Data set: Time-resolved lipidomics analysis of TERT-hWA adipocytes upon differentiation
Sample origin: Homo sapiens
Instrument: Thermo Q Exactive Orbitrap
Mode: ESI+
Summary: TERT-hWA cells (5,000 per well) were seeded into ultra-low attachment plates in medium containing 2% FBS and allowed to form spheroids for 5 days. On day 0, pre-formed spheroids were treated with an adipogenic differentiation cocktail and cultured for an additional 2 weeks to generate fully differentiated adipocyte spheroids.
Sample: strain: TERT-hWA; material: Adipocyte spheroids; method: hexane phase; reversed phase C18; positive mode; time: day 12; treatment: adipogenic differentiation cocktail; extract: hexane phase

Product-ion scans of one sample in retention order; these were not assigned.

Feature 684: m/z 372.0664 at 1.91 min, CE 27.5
++++ (>60%): 98.9848 97.0079
+++ (25-60%): 327.0785 251.0009 235.0511 183.0532 179.0759 174.9925 155.0489 90.0503 82.9456 80.9485

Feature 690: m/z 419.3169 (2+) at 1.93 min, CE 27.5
++++ (>60%): 133.0863 89.0604
+++ (25-60%): 177.1125 71.0864 66.4103
++ (5-25%): 221.1385 155.0994 149.1176 97.0085 97.0056 85.1019 80.9485 80.0551 66.4081

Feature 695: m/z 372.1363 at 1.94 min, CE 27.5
++++ (>60%): 97.0079
+++ (25-60%): 174.9928 164.9206 98.9848 90.9774 80.9485
++ (5-25%): 327.8274 283.9601 226.0987 221.2279 196.1868 142.9386 124.1134 87.0444

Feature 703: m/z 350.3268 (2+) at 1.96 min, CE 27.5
++++ (>60%): 151.0968 66.3811
+++ (25-60%): 164.9209 89.0603 80.9485
++ (5-25%): 454.6060 222.8789 107.0708 97.0090 97.0057 96.9224 90.9772 82.9455 71.0864

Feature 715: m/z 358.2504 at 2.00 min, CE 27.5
++++ (>60%): 164.9210 91.0549
+++ (25-60%): 149.0237 97.0065
++ (5-25%): 341.0965 275.1411 232.0068 226.0844 222.8798 219.0014 215.0836 149.1216 149.0186 80.9486

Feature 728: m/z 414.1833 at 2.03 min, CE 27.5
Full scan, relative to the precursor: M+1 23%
++++ (>60%): 327.0782 80.9485
+++ (25-60%): 220.9350 97.0068 90.9773 82.9456
++ (5-25%): 362.2353 320.8471 297.9490 286.8120 227.1823 190.0971 102.1283 72.9009

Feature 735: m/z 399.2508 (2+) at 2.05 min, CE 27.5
++++ (>60%): 65.8351
+++ (25-60%): 199.0736 97.0082 80.9486
++ (5-25%): 564.6005 500.2012 491.6781 296.2961 231.0782 222.8795 164.9209 101.0968 82.9457 57.0708

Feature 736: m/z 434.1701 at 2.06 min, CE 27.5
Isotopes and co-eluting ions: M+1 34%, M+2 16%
++++ (>60%): 164.9209 97.0078
+++ (25-60%): 321.2881 310.1963 290.6894 270.7579 260.2059 223.0647 222.8796 181.1427 93.0931 90.9772 80.9485 62.9166

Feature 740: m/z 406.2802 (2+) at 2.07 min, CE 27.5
++++ (>60%): 164.9209 66.1638
+++ (25-60%): 222.8796 185.0814 97.0064
++ (5-25%): 581.7524 527.6519 477.4662 309.4494 280.8387 90.9773 82.9457 80.9486 58.2372

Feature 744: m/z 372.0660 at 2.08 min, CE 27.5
++++ (>60%): 97.0064 73.0294
+++ (25-60%): 327.0779 251.0009 208.2307 195.0240 187.9666 174.9926 165.2060 98.9848 80.9486 74.0973 71.0819 50.9631

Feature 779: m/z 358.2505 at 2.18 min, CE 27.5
++++ (>60%): 91.0550 65.9002
+++ (25-60%): 215.0836 164.9208 149.0236 97.0074
++ (5-25%): 293.2113 284.2339 270.1616 253.1951 234.0313 195.9691 159.0211 80.9486

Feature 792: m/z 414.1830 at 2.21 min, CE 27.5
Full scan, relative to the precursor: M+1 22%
++++ (>60%): 369.1251 271.1542 165.0912 164.9209 121.0653 97.0061 90.9773 80.9486 71.0864
+++ (25-60%): 403.4448 327.0785 133.0861 102.1284 57.0707

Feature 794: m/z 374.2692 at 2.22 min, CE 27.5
++++ (>60%): 227.1283 164.9208
+++ (25-60%): 329.2111 187.1120 98.9847 97.0088 97.0055 90.9773 80.9485
++ (5-25%): 358.1942 204.2152 176.9890 102.9257 57.0382

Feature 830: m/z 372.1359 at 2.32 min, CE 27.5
++++ (>60%): 327.0787 174.9925 98.9847 97.0081
+++ (25-60%): 316.7256 286.3360 278.2029 274.7998 247.0755 97.0053 89.0343 80.9485 58.9324
++ (5-25%): 142.9391

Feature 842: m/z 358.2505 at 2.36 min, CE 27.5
++++ (>60%): 91.0549 66.0378
+++ (25-60%): 164.9208 149.0236
++ (5-25%): 324.7134 275.1407 222.8797 215.0836 97.0059 96.9224 90.9774 80.9485 73.9547 66.0397

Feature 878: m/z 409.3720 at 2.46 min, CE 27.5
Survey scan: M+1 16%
++++ (>60%): 196.1266 195.1230 164.9207 133.0862 97.0060 90.9772 89.0603 80.9485
+++ (25-60%): 313.6867 265.1742 249.2839 204.9116 97.0094 65.0473

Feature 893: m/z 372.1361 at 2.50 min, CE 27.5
++++ (>60%): 327.0782 174.9927 98.9847
+++ (25-60%): 310.2208 235.7650 228.1324 219.9899 149.8089 142.1376 133.0862 115.8815 90.9771 85.1017 80.9486

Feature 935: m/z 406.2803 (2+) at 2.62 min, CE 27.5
++++ (>60%): 185.0811 164.9209 66.1736
+++ (25-60%): 360.3250 222.8794 129.0187 105.0704 97.0086 97.0056 96.9223 82.9456 80.9485 66.1755
++ (5-25%): 302.1543

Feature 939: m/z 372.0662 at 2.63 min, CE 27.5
++++ (>60%): 98.9847 97.0073
+++ (25-60%): 327.0782 228.1308 174.9926 166.0947 121.0651 97.8957 93.0362 85.9613 85.1020 80.9486 73.0292 71.0863

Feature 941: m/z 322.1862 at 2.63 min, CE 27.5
++++ (>60%): 187.0971 157.0498 151.0970 97.0081
+++ (25-60%): 201.0045 180.8955 154.9695 145.9278 133.1667 129.0548 89.0604 80.9487 70.8870 57.0708

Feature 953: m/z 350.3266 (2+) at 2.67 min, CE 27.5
++++ (>60%): 151.0968
+++ (25-60%): 164.9207 89.0603 66.3850
++ (5-25%): 224.8768 222.8794 133.0862 107.0708 97.0082 97.0051 90.9772 80.9485 71.0864 66.3831

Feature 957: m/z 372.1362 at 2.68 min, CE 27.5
++++ (>60%): 327.0788 98.9848 97.0079 80.9485
+++ (25-60%): 286.2273 256.8118 243.0380 174.9926 90.9771 90.0821 85.9362 82.9457 73.9889 71.0863

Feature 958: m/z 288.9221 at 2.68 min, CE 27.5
++++ (>60%): 90.9773
++ (5-25%): 220.9348 191.1799 171.1384 97.0076 57.0707
+ (<5%): 164.9206 154.0864 89.0603 85.1019 82.9455 81.0926 80.9485 71.0863

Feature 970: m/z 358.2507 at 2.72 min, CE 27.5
++++ (>60%): 164.9209 91.0548
+++ (25-60%): 215.0840 149.0238
++ (5-25%): 285.0116 275.7398 275.1410 222.8795 166.7908 160.0056 158.0771 97.0086 97.0056 96.9222

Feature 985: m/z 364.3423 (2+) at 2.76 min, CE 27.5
++++ (>60%): 306.8518 151.0968 90.9773 89.0603 66.2905
+++ (25-60%): 164.9208 80.9485
++ (5-25%): 252.0517 158.9646 107.0707 104.4755 97.0067 73.0292 66.2890

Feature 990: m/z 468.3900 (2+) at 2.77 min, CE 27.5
++++ (>60%): 283.1755 133.0862 89.0603
+++ (25-60%): 177.1125 80.9486 66.5570
++ (5-25%): 486.0909 216.9231 206.8937 164.9209 97.0068 90.9773 87.0448 66.5550

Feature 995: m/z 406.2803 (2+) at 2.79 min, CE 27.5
++++ (>60%): 222.8798 164.9207 66.1749
+++ (25-60%): 360.3243 185.0816 80.9485
++ (5-25%): 757.6718 219.1749 129.0185 97.0088 97.0057 90.9773 82.9455 66.1730

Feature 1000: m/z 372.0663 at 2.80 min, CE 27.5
++++ (>60%): 327.0779 98.9848 97.0091 97.0061 82.9456 80.9486
+++ (25-60%): 369.9199 294.7626 215.8428 174.9928 164.1616 139.1719 90.9772 68.9222

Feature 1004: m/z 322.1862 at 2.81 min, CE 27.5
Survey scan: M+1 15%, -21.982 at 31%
++++ (>60%): 187.0969 97.0081 80.9486
+++ (25-60%): 182.2088 157.9289 157.0498 142.9317 101.0605 97.0054 62.0180

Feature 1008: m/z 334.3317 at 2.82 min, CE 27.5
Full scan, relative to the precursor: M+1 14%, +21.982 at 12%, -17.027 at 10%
++++ (>60%): 80.9485
+++ (25-60%): 164.9207 97.0066 90.9773 82.9455
++ (5-25%): 314.3723 218.1219 199.9683 123.0500 109.1022 70.9858

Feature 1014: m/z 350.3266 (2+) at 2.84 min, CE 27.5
++++ (>60%): 151.0968
+++ (25-60%): 164.9208 89.0604 66.2041
++ (5-25%): 224.8772 222.8794 133.0861 107.0708 97.0081 90.9773 80.9485 71.0863 66.2021 57.0708

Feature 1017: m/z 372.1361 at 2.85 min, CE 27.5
++++ (>60%): 65.9011
+++ (25-60%): 98.9848 97.0075
++ (5-25%): 355.3937 327.0793 261.7852 248.8107 174.9923 164.7980 107.9672 90.9771 80.9486 65.9030 64.9426

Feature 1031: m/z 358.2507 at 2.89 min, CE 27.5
++++ (>60%): 164.9210 91.0548
+++ (25-60%): 215.0832 149.0233
++ (5-25%): 334.1082 275.9947 275.1416 246.9281 222.8795 191.0706 135.8837 97.0085 85.8892 80.9486

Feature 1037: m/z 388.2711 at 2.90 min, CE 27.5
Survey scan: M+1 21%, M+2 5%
++++ (>60%): 287.1410 133.0862 97.0082
+++ (25-60%): 376.4257 275.7530 259.1092 252.7946 242.7314 236.8504 164.9206 97.0054 89.0605 82.9456 80.9486

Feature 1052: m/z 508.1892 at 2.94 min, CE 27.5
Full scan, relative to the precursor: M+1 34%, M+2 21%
++++ (>60%): 66.0363
+++ (25-60%): 97.0071
++ (5-25%): 482.4445 451.5480 364.7431 338.8127 258.2514 242.8620 236.8322 191.8789 115.0878 80.9486

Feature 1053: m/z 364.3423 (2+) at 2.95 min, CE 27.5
++++ (>60%): 117.0550
+++ (25-60%): 306.8515 179.0917 151.0968 66.4150
++ (5-25%): 119.0707 107.0708 97.0066 90.9772 89.0602 85.1019 73.0292 71.0863 66.4168

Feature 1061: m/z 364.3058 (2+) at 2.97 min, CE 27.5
++++ (>60%): 117.0550
+++ (25-60%): 179.0917 151.0967 65.9085
++ (5-25%): 306.8521 164.9207 119.0706 97.0071 90.9773 89.0604 80.9485 73.0292 71.0863 57.0707

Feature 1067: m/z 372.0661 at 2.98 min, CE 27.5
++++ (>60%): 327.0782 174.9926 98.9849 97.0065
+++ (25-60%): 335.1282 286.0108 236.7563 236.1448 176.8957 104.8477 91.0581 90.9774 80.9488

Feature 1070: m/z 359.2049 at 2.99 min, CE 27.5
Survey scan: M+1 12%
++++ (>60%): 164.9207
+++ (25-60%): 222.8794
++ (5-25%): 260.0131 232.9086 97.0090 97.0059 96.9225 95.9626 91.0548 90.9773 80.9485 74.9813

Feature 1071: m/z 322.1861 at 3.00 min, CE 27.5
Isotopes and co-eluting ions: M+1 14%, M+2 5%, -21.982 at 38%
++++ (>60%): 187.0967 97.0070
+++ (25-60%): 299.0620 180.8947 80.9485
++ (5-25%): 115.0759 110.1240

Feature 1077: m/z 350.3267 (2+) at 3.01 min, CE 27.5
++++ (>60%): 151.0968
+++ (25-60%): 164.9207 89.0603 65.9411
++ (5-25%): 224.8761 222.8792 133.0862 107.0709 97.0079 90.9773 85.1018 71.0863 65.9430 57.0707

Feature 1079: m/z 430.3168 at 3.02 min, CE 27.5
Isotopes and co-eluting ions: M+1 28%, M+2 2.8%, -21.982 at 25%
++++ (>60%): 158.9644 90.9773 65.8868
+++ (25-60%): 311.2950 97.0077 80.9485 65.8887
++ (5-25%): 326.7929 226.9520 199.0603 181.0497 164.9210 148.8334 82.9457

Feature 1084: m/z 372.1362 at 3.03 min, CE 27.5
++++ (>60%): 327.0792 174.9925 98.9848 97.0086 97.0056 91.0580
+++ (25-60%): 358.1978 276.1032 265.1366 174.8967 90.9774 82.9456 80.9485 60.0815

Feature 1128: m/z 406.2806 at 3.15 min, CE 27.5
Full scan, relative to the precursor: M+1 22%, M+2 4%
++++ (>60%): 222.8794 164.9210
+++ (25-60%): 360.3237 185.0813 80.9485
++ (5-25%): 352.7028 238.2119 233.2132 167.9208 129.0186 97.0061 90.9774 88.0522 82.9456

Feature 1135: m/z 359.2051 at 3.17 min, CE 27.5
++++ (>60%): 164.9209
+++ (25-60%): 222.8794
++ (5-25%): 342.2149 241.1605 232.9082 204.1002 196.2410 128.9384 97.0082 96.9223 91.0549 90.9774 80.9486 71.9612

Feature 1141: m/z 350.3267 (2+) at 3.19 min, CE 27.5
++++ (>60%): 151.0968
+++ (25-60%): 89.0604 65.8289
++ (5-25%): 164.9209 149.1176 133.0863 107.0707 97.0087 97.0054 90.9772 85.1019 80.9486 71.0863 57.0707

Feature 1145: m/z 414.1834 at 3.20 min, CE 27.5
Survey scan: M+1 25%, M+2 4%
++++ (>60%): 327.0779 97.0091 90.9773 80.9485
+++ (25-60%): 412.2563 376.4597 369.1258 355.3775 348.9021 347.8382 331.2724 202.9276 164.9210 97.0060

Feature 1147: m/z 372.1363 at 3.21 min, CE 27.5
++++ (>60%): 327.0781 98.9847 97.0083
+++ (25-60%): 282.0687 213.2202 196.1321 174.9927 91.0580 90.9772 82.9457 80.9484 80.8890 76.0886 75.9771

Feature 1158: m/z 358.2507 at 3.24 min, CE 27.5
++++ (>60%): 91.0548 65.9047
+++ (25-60%): 222.8795 215.0836 164.9209 149.0237 97.0071
++ (5-25%): 341.2108 275.1411 246.9284 106.0528 101.0980 87.8979 65.9028

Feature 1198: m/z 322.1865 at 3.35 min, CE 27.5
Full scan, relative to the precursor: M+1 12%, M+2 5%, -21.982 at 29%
++++ (>60%): 66.0543
+++ (25-60%): 187.0970 97.0068
++ (5-25%): 208.8326 207.8891 180.8948 157.0502 151.0968 107.9674 107.0401 80.9486 66.0524

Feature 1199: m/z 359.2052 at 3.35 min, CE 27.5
++++ (>60%): 164.9209
+++ (25-60%): 222.8794
++ (5-25%): 341.2122 303.8966 281.9800 232.9080 128.0688 97.0083 96.9223 91.0549 80.9485
+ (<5%): 308.9260 161.9564 97.0054

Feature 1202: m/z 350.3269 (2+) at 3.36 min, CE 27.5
++++ (>60%): 151.0968
+++ (25-60%): 89.0603
++ (5-25%): 224.8762 164.9209 133.0863 107.0707 97.0075 90.9773 85.1019 80.9486 71.0862 66.4157 66.4138 57.0708

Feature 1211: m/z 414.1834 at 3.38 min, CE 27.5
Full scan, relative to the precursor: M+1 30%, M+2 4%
++++ (>60%): 327.0788 97.0079 90.9774 80.9486
+++ (25-60%): 298.0648 195.1857 164.9207 82.9456 78.0293
++ (5-25%): 250.1069 238.1234 202.2157 58.0038

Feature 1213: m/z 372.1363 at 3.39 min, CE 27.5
++++ (>60%): 327.0791 174.9924 98.9848 97.0080 90.9772
+++ (25-60%): 333.7850 313.6632 286.0107 200.8847 107.9672 97.0051 91.0581 82.9457 80.9486

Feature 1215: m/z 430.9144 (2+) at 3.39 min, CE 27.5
++++ (>60%): 226.9519 158.9643 90.9773 65.7586
+++ (25-60%): 80.9486
++ (5-25%): 555.7770 356.1103 336.0940 294.8790 216.9229 164.9208 136.2943 109.4009 97.0079

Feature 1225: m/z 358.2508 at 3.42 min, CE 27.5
++++ (>60%): 91.0549 65.9027
+++ (25-60%): 215.0836 164.9210 149.0238
++ (5-25%): 275.1420 232.9087 222.8796 191.0709 160.9275 159.0214 97.0089 97.0057 96.9227

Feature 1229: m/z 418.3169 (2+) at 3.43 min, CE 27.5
++++ (>60%): 164.9211 66.4166
+++ (25-60%): 232.9088 222.8800 97.0073 80.9487 66.4179 66.4144
++ (5-25%): 803.4276 753.8461 729.0035 293.2465 97.4542 90.9775

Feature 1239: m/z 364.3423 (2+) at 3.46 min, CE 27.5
++++ (>60%): 306.8519 151.0968 90.9773 89.0603 65.7651
+++ (25-60%): 252.0505 164.9210 97.0065 65.7670
++ (5-25%): 251.0470 158.9644 85.1019 80.9486 73.0292

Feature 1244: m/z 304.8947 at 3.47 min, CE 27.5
++++ (>60%): 90.9773
++ (5-25%): 97.0079
+ (<5%): 288.7944 239.2481 184.8045 164.9205 106.9510 100.9090 80.9485 53.0064

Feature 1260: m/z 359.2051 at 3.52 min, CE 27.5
++++ (>60%): 164.9208
+++ (25-60%): 222.8797
++ (5-25%): 341.2113 298.7196 232.9081 179.2269 169.9574 149.0238 105.0615 97.0080 97.0053 96.9224 91.0547 80.9486

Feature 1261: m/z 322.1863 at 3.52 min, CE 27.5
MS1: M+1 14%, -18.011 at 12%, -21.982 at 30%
++++ (>60%): 187.0969 97.0065 89.0602 80.9486
+++ (25-60%): 257.8632 174.0748 154.9192 147.9991 128.1093 117.8881 115.0754 101.0603 97.0089

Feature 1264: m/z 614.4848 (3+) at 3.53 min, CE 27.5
++++ (>60%): 216.9231 133.0863
+++ (25-60%): 415.2554 177.1125
++ (5-25%): 1820.0787 1110.1736 888.8552 686.1021 519.0535 362.8673 226.9517 198.9872 164.9201 158.9639

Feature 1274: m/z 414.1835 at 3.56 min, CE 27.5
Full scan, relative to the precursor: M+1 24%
++++ (>60%): 97.0078
+++ (25-60%): 327.0781 164.9210 102.1281 90.9772 82.9457 80.9486
++ (5-25%): 353.6691 281.2803 200.0323 170.8174 165.1064

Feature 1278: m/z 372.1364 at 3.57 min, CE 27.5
++++ (>60%): 174.9927 98.9847 97.0073
+++ (25-60%): 327.0786 107.9673 90.9772 82.9456
++ (5-25%): 318.7100 239.9949 206.0069 185.8748 91.0581

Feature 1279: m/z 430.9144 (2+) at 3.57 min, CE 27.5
++++ (>60%): 226.9518 158.9645 90.9772
+++ (25-60%): 80.9485 66.1743
++ (5-25%): 354.9382 311.2946 294.8790 226.7554 215.0424 164.9210 127.4519 97.0062 66.1764

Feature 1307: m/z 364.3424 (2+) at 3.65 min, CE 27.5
++++ (>60%): 151.0967
+++ (25-60%): 306.8525 133.0863 90.9773 89.0604 66.5570
++ (5-25%): 252.0506 164.9208 158.9645 97.0079 82.9456 80.9485 66.5555 57.0707

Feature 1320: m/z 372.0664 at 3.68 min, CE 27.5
++++ (>60%): 98.9848 97.0067
+++ (25-60%): 350.2990 338.1962 327.0770 309.8370 298.0035 250.9997 174.9924 90.9773 82.9455

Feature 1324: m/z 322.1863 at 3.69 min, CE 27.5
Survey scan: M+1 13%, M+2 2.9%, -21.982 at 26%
++++ (>60%): 187.0970 157.0499 97.0056
+++ (25-60%): 295.3168 253.8194 161.0806 134.0461 115.0756 107.9674 104.1053 101.0604 80.9487 63.0535 51.0098

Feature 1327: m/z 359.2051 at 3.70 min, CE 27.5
++++ (>60%): 222.8796 164.9209 65.9844
+++ (25-60%): 97.0065
++ (5-25%): 232.9083 216.0875 187.8422 135.0450 99.9072 96.9226 91.0550 90.9772 80.9486 65.9825

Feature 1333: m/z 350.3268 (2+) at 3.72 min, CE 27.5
++++ (>60%): 151.0968
+++ (25-60%): 89.0604 66.0495
++ (5-25%): 224.8765 164.9210 149.1171 133.0863 107.0707 97.0077 90.9772 85.1019 80.9486 71.0864 57.0707

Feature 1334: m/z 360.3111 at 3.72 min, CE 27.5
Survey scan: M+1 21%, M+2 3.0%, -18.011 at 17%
++++ (>60%): 65.9027
+++ (25-60%): 164.9207 97.0077
++ (5-25%): 268.3001 224.8763 219.2601 167.9322 163.0759 134.0308 107.9672 91.0549 80.9486 68.0146 56.9046

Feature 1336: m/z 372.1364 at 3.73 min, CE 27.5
++++ (>60%): 98.9848 97.0071
+++ (25-60%): 327.0782 251.0004 174.9930 90.9773 82.9454
++ (5-25%): 271.7074 164.9119 135.1041 104.9341 95.9216 51.0013

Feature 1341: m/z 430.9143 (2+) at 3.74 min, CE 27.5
++++ (>60%): 226.9519 158.9644 90.9773
++ (5-25%): 535.6168 311.2947 294.8786 164.9210 97.0075 80.9486 66.4183 66.4168 66.4148
+ (<5%): 312.2974 82.9456

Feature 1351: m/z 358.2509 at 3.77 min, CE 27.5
++++ (>60%): 164.9209 91.0549
+++ (25-60%): 222.8795 215.0837 149.0238 66.0419 66.0399
++ (5-25%): 275.1416 209.0809 191.0710 159.0209 97.0088 97.0053 96.9225

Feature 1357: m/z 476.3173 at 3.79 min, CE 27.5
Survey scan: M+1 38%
++++ (>60%): 476.3170
++ (5-25%): 222.8795 164.9206 97.0070 89.0603 80.9485
+ (<5%): 469.2989 458.0959 370.1033 365.3806 104.1224 52.9239

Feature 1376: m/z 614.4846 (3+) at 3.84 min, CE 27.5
++++ (>60%): 216.9232 133.0863
+++ (25-60%): 415.2544 226.9519 177.1126
++ (5-25%): 1531.7123 1453.5387 870.6730 703.6580 538.4792 506.0188 462.6256 352.8974 158.9641

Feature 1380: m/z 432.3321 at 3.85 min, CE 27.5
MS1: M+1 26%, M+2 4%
++++ (>60%): 65.9135
+++ (25-60%): 97.0074 65.9149
++ (5-25%): 421.7400 337.1548 308.1448 306.8528 149.8758 121.1648 77.0220 65.9163 65.9112

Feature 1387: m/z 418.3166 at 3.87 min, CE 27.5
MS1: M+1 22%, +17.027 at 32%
++++ (>60%): 164.9210 90.9773
+++ (25-60%): 224.8770 80.9487
++ (5-25%): 360.7343 222.8793 211.0337 209.8594 171.0685 145.1087 133.8719 111.0514 98.8745

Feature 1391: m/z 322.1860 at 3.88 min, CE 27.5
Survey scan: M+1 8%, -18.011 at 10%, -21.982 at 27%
++++ (>60%): 187.0964 97.0081 80.9485
+++ (25-60%): 281.3137 249.9101 229.0075 169.1101 160.1063 144.0443 89.0604 87.9098

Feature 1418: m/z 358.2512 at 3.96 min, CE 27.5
++++ (>60%): 215.0835 164.9209 91.0549 65.9064 65.9045
+++ (25-60%): 275.1412 222.8796 149.0237 97.0088
++ (5-25%): 246.1211 121.0289 97.0055 96.9222 90.9773

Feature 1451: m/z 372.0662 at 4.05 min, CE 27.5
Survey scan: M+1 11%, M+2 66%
++++ (>60%): 174.9929 97.0092 97.0060
+++ (25-60%): 366.7878 327.0785 251.0007 140.1172 107.9672 98.9849 91.0580 90.9773 82.9458 59.0815
++ (5-25%): 70.0205

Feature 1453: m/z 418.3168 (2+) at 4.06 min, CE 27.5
++++ (>60%): 222.8792 164.9208 97.0074 66.4178 66.4158
+++ (25-60%): 760.0068 331.3904 271.1908 258.4010 224.8763 90.9772 80.9485
++ (5-25%): 832.7867 66.1821

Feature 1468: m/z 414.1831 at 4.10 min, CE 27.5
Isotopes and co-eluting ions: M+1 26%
++++ (>60%): 369.2337 327.0784 97.0077 90.9772
+++ (25-60%): 369.1243 351.2246 271.2573 247.2009 243.9171 220.9343 164.9205 102.1284 82.9456 80.9487

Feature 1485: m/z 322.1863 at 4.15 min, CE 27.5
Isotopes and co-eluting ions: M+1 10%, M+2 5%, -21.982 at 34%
++++ (>60%): 299.0615 187.0964 97.0087 80.9484
+++ (25-60%): 297.0231 193.0668 154.9695 151.0970 147.9980 115.0758 106.8991 71.9371

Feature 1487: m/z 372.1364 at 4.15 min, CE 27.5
++++ (>60%): 327.0787 286.0105 174.9924 98.9847 91.0580 90.9773
+++ (25-60%): 198.8903 107.9674 97.0091 97.0061 82.9455 80.9483
++ (5-25%): 268.1285 78.0859

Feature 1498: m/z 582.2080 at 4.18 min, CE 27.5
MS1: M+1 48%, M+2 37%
++++ (>60%): 65.9719
+++ (25-60%): 97.0067
++ (5-25%): 520.6357 498.4634 498.2475 380.3654 375.1031 333.1757 324.8108 215.2469 98.9041 82.9520 80.9485 65.0733

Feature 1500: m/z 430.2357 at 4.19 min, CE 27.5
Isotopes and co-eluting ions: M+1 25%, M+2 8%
++++ (>60%): 389.2093
+++ (25-60%): 311.2953 90.9772
++ (5-25%): 226.9526 174.1494 164.9212 158.9642 97.0089 97.0056 82.9455 80.9486
+ (<5%): 325.7361 87.1151 62.9825

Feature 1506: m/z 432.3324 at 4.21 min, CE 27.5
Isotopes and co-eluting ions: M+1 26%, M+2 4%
++++ (>60%): 90.9774
+++ (25-60%): 306.8526 164.9211 97.0061 80.9486
++ (5-25%): 337.2786 227.9559 180.8958 177.1124 173.1323 158.9642 104.0302 97.0089 89.0604

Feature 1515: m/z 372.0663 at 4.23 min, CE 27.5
++++ (>60%): 327.0787 174.9925 98.9847
+++ (25-60%): 286.0091 251.0013 139.0737 97.0091 97.0059 91.0579 90.9772 82.9456 64.9775
++ (5-25%): 236.7452 115.0820

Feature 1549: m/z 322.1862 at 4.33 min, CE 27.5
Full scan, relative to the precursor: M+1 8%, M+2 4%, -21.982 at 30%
++++ (>60%): 187.0969 97.0078
+++ (25-60%): 309.1531 301.1274 178.2093 157.0496 153.9161 107.9672 78.9315 70.9657 57.0707

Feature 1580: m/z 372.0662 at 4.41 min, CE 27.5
++++ (>60%): 66.0600
+++ (25-60%): 98.9847 97.0080 90.9772
++ (5-25%): 327.0779 223.1170 147.0654 117.9560 91.0578 82.9458 80.9486 72.9380 66.0581 60.0816
